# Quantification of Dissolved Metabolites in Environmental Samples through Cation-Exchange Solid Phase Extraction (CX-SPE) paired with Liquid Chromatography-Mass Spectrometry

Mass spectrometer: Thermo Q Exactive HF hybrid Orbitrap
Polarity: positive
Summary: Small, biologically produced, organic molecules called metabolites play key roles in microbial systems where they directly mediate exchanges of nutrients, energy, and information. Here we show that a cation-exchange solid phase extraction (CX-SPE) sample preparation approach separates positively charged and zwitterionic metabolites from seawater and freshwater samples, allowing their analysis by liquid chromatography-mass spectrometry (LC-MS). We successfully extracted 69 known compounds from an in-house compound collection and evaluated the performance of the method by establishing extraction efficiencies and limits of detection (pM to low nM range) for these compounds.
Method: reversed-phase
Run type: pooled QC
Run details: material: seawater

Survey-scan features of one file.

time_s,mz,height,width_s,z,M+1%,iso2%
1029,172.152,1.1e5,298,-,-,-
1030,228.084,1.9e5,155,-,-,-
1041,260.149,3.6e5,252,-,-,-
1066,250.178,1.4e5,113,-,-,-
1071,217.106,7.7e4,81,-,-,-
1071,282.131,6.3e5,142,-,-,-
1073,108.081,2.2e5,190,1,10,-
1073,214.180,1.0e5,197,-,-,-
1073,437.215,8.0e4,72,-,-,-
1073,283.134,7.9e4,137,-,-,-
1074,397.089,1.1e5,76,-,-,-
1074,94.066,4.7e5,274,-,-,-
1074,146.980,2.3e5,268,-,-,-
1074,233.111,9.9e4,254,1,15,-
1075,226.199,3.9e5,180,-,-,-
1075,365.230,8.6e4,71,-,-,-
1075,395.240,9.4e4,77,1,23,-
1075,122.097,4.1e5,198,-,-,-
1076,144.982,5.2e5,278,-,-,-
1076,382.057,1.7e5,165,-,-,-
1077,214.122,8.5e4,134,1,24,-
1078,123.092,6.3e5,2,-,-,-
1078,137.107,6.2e5,1,-,-,-
1078,206.140,6.0e5,1,-,-,-
1078,164.118,5.9e5,2,-,-,-
1078,169.108,5.7e5,1,-,-,-
1078,168.149,5.0e5,1,-,-,-
1078,182.165,4.9e5,1,-,-,-
1078,207.160,4.8e5,1,-,-,-
1078,220.155,4.6e5,1,-,-,-
1078,222.171,4.5e5,1,-,-,-
1078,169.145,4.4e5,1,-,-,-
1078,101.108,4.3e5,1,-,-,-
1078,133.063,4.1e5,2,-,-,-
1078,178.134,4.0e5,1,-,-,-
1078,142.134,4.0e5,1,-,-,-
1078,195.160,4.0e5,1,-,-,-
1078,183.160,3.7e5,1,-,-,-
1078,168.113,3.6e5,1,-,-,-
1078,182.129,3.6e5,1,-,-,-
1078,221.176,3.5e5,1,-,-,-
1078,98.097,3.4e5,1,-,-,-
1078,209.176,3.3e5,1,-,-,-
1078,171.124,3.3e5,1,-,-,-
1078,127.123,3.1e5,1,-,-,-
1078,196.156,3.1e5,1,-,-,-
1078,195.124,3.0e5,2,-,-,-
1078,205.145,2.9e5,1,-,-,-
1078,170.129,2.9e5,1,-,-,-
1078,235.166,2.8e5,1,-,-,-
1078,234.171,2.8e5,1,-,-,-
1078,184.108,2.7e5,1,-,-,-
1078,247.166,2.7e5,1,-,-,-
1078,117.102,2.6e5,1,-,-,-
1078,210.135,2.5e5,1,-,-,-
1078,158.129,2.5e5,1,-,-,-
1078,222.135,2.4e5,1,-,-,-
1078,232.155,2.3e5,2,-,-,-
1078,222.098,2.3e5,1,-,-,-
1078,197.176,2.2e5,2,-,-,-
1078,207.124,2.2e5,2,-,-,-
1078,185.139,2.1e5,1,-,-,-
1078,236.187,2.1e5,2,-,-,-
1078,230.140,2.0e5,2,-,-,-
1078,245.151,1.9e5,1,-,-,-
1078,224.114,1.9e5,2,-,-,-
1078,249.182,1.8e5,2,-,-,-
1078,258.146,1.8e5,2,-,-,-
1078,130.134,1.8e5,1,-,-,-
1078,135.092,1.8e5,2,-,-,-
1078,180.113,1.8e5,2,-,-,-
1078,234.135,1.8e5,1,-,-,-
1078,235.130,1.7e5,1,-,-,-
1078,277.214,1.6e5,2,-,-,-
1078,176.118,1.5e5,1,-,-,-
1078,184.144,1.4e5,1,-,-,-
1078,221.139,1.4e5,1,-,-,-
1078,256.130,1.3e5,1,-,-,-
1078,223.119,1.3e5,1,-,-,-
1078,203.129,1.3e5,1,-,-,-
1078,223.155,1.2e5,2,-,-,-
1078,244.130,1.2e5,2,-,-,-
1078,169.097,1.2e5,1,-,-,-
1078,263.125,1.1e5,1,-,-,-
1078,226.129,1.1e5,1,-,-,-
1078,122.060,1.0e5,2,-,-,-
1078,221.151,2.4e5,1,-,-,-
1078,167.118,1.5e5,1,-,-,-
1078,186.087,1.3e5,2,-,-,-
